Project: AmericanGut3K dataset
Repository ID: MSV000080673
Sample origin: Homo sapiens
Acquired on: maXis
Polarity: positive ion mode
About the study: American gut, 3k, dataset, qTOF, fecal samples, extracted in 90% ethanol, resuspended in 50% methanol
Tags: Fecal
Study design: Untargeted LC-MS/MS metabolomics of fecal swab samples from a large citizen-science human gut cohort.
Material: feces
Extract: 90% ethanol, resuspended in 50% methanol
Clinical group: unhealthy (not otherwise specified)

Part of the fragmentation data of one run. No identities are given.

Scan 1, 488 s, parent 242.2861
(85.101, 74); (97.062, 26); (127.147, 59); (225.049, 29); (239.904, 23); (242.284, 1000)

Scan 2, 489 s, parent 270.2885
(83.086, 547); (123.117, 571); (146.059, 833); (160.989, 500); (182.117, 714); (183.943, 738); (193.158, 762); (251.159, 428); (252.269, 619); (253.263, 1000); (268.262, 571)

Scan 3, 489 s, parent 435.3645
(98.984, 1000); (116.992, 83); (159.112, 38); (180.081, 74); (182.998, 41); (194.995, 38); (198.977, 54); (213.012, 66); (235.084, 36); (241.116, 45); (282.104, 39); (361.340, 38); (377.283, 41); (433.296, 90)

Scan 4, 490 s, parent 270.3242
(81.071, 588); (85.064, 794); (97.098, 618); (100.092, 911); (186.040, 824); (252.269, 1000)

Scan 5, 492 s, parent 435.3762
(95.090, 53); (98.984, 1000); (116.996, 186); (169.037, 51); (175.091, 55); (177.160, 59); (184.225, 57); (247.003, 59); (266.216, 57); (267.163, 66); (282.112, 46); (307.270, 57); (317.087, 78); (433.299, 292)

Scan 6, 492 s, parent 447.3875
(163.113, 56); (164.081, 63); (165.090, 1000); (166.096, 91); (167.090, 52); (177.090, 110); (205.122, 106); (231.136, 90); (345.284, 67); (427.352, 263); (428.356, 103); (429.078, 58); (445.233, 51); (445.367, 174)

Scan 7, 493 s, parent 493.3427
(89.058, 827); (131.079, 558); (133.089, 462); (162.900, 481); (176.147, 500); (221.215, 519); (229.048, 904); (267.169, 1000); (296.257, 692); (353.271, 654); (433.336, 443); (473.247, 519); (475.384, 443); (485.911, 596)

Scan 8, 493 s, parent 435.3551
(86.098, 48); (98.983, 1000); (116.995, 167); (166.061, 43); (200.980, 85); (207.099, 51); (228.999, 61); (235.104, 48); (263.159, 42); (267.171, 75); (318.142, 50); (361.342, 75); (433.300, 207); (435.359, 87)

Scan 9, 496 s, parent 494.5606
(85.102, 76); (98.982, 141); (116.994, 42); (185.120, 57); (213.109, 88); (222.117, 57); (283.255, 38); (302.274, 46); (359.335, 65); (375.243, 42); (434.340, 48); (435.366, 44); (492.459, 50); (494.567, 1000)

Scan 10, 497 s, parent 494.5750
(81.068, 46); (93.072, 50); (98.982, 227); (125.062, 55); (161.115, 56); (212.202, 34); (240.271, 31); (335.338, 44); (429.103, 34); (435.354, 102); (441.354, 37); (454.335, 34); (477.384, 33); (494.570, 1000)

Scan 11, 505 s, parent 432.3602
(87.048, 82); (97.104, 55); (98.983, 1000); (116.996, 65); (135.079, 82); (164.084, 161); (189.091, 136); (191.105, 577); (197.009, 65); (206.086, 73); (207.080, 70); (213.007, 82); (357.227, 73); (415.353, 70)

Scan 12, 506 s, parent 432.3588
(98.984, 1000); (116.996, 117); (164.083, 276); (165.088, 141); (177.089, 59); (189.093, 151); (191.104, 542); (192.114, 58); (199.994, 65); (203.106, 70); (207.102, 56); (267.176, 72); (414.347, 124); (432.360, 794)

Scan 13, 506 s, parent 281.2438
(83.088, 969); (98.098, 844); (185.153, 844); (197.152, 875); (199.149, 1000); (203.112, 875); (206.868, 812); (207.905, 594); (279.230, 500)

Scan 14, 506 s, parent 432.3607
(98.983, 1000); (116.996, 81); (146.112, 59); (152.081, 114); (161.097, 75); (164.083, 396); (165.097, 95); (191.108, 565); (192.110, 147); (213.011, 70); (414.339, 130); (416.360, 68); (430.366, 62); (432.357, 721)

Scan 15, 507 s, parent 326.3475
(84.087, 39); (98.986, 43); (121.100, 41); (185.207, 24); (195.110, 35); (238.246, 23); (243.173, 25); (282.868, 25); (283.175, 28); (283.328, 28); (284.297, 1000); (285.293, 219); (286.308, 20); (326.343, 394)

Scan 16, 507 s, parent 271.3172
(85.005, 283); (85.102, 328); (271.317, 1000)

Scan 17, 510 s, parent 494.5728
(86.099, 330); (98.985, 1000); (99.991, 429); (126.090, 352); (133.085, 275); (169.195, 341); (208.206, 363); (255.231, 242); (267.178, 846); (432.063, 297); (435.363, 615); (473.375, 297); (479.461, 253); (492.552, 264)

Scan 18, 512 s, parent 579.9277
(81.030, 435); (87.041, 273); (109.106, 263); (115.111, 1000); (173.153, 813); (174.144, 302); (185.135, 689); (214.155, 564); (243.175, 397); (272.195, 383); (289.237, 292); (560.478, 402); (577.404, 407); (579.924, 325)

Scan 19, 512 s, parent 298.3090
(75.055, 735); (129.067, 1000); (165.089, 559); (179.127, 647); (246.229, 647)

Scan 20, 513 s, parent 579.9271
(81.033, 407); (101.059, 247); (101.099, 260); (115.111, 866); (117.090, 584); (173.153, 1000); (214.158, 827); (231.194, 442); (243.172, 619); (269.717, 502); (272.193, 281); (273.202, 277); (559.473, 346); (579.926, 394)

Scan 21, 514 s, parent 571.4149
(81.031, 387); (115.112, 602); (117.092, 468); (159.132, 88); (173.153, 1000); (175.126, 101); (185.134, 264); (214.155, 212); (231.196, 175); (272.700, 119); (371.236, 100); (487.323, 77); (521.401, 77); (543.386, 82)

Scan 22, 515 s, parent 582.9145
(81.032, 254); (115.111, 1000); (117.092, 405); (118.093, 259); (173.151, 474); (175.131, 310); (214.152, 379); (272.196, 228); (274.150, 211); (283.263, 323); (505.345, 345); (571.396, 211); (580.425, 280); (580.922, 340)

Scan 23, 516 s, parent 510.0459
(89.058, 55); (137.107, 59); (143.149, 54); (209.137, 54); (227.204, 80); (233.174, 126); (256.272, 94); (257.272, 156); (284.318, 62); (311.177, 64); (327.191, 78); (421.303, 68); (507.332, 66); (508.543, 1000)

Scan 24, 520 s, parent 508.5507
(83.086, 57); (109.100, 81); (123.116, 40); (135.119, 45); (137.104, 44); (157.122, 40); (228.244, 38); (241.889, 46); (282.207, 41); (283.271, 40); (445.448, 44); (493.333, 42); (506.490, 51); (508.548, 1000)

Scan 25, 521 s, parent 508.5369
(87.045, 72); (91.055, 72); (133.977, 67); (136.080, 67); (183.213, 74); (191.143, 74); (237.089, 97); (254.244, 60); (256.257, 58); (282.253, 58); (487.298, 69); (490.051, 65); (493.490, 65); (508.542, 1000)

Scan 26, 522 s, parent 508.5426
(89.059, 42); (117.091, 44); (133.107, 57); (183.176, 40); (204.151, 48); (256.258, 55); (354.367, 44); (371.336, 44); (465.380, 44); (468.529, 55); (489.417, 44); (494.490, 47); (506.336, 81); (508.550, 1000)

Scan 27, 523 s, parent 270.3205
(85.102, 1000); (121.103, 684); (137.099, 631); (139.067, 631); (149.130, 553); (151.111, 606); (167.140, 606); (181.129, 658); (189.115, 763); (253.253, 606)

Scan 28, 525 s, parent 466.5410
(89.059, 163); (98.985, 83); (178.116, 75); (239.169, 90); (259.212, 63); (265.089, 88); (283.168, 61); (363.376, 71); (386.025, 54); (422.978, 73); (427.326, 51); (431.347, 85); (464.434, 71); (466.535, 1000)

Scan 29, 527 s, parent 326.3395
(77.004, 85); (87.045, 76); (109.100, 65); (112.114, 59); (167.179, 90); (229.041, 68); (282.321, 82); (310.304, 85); (324.335, 76); (326.338, 1000)

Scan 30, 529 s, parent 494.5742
(83.081, 46); (98.985, 140); (133.098, 47); (183.214, 41); (243.288, 34); (283.262, 34); (293.069, 38); (306.124, 37); (367.083, 39); (435.361, 35); (451.409, 56); (480.125, 35); (491.516, 42); (494.568, 1000)
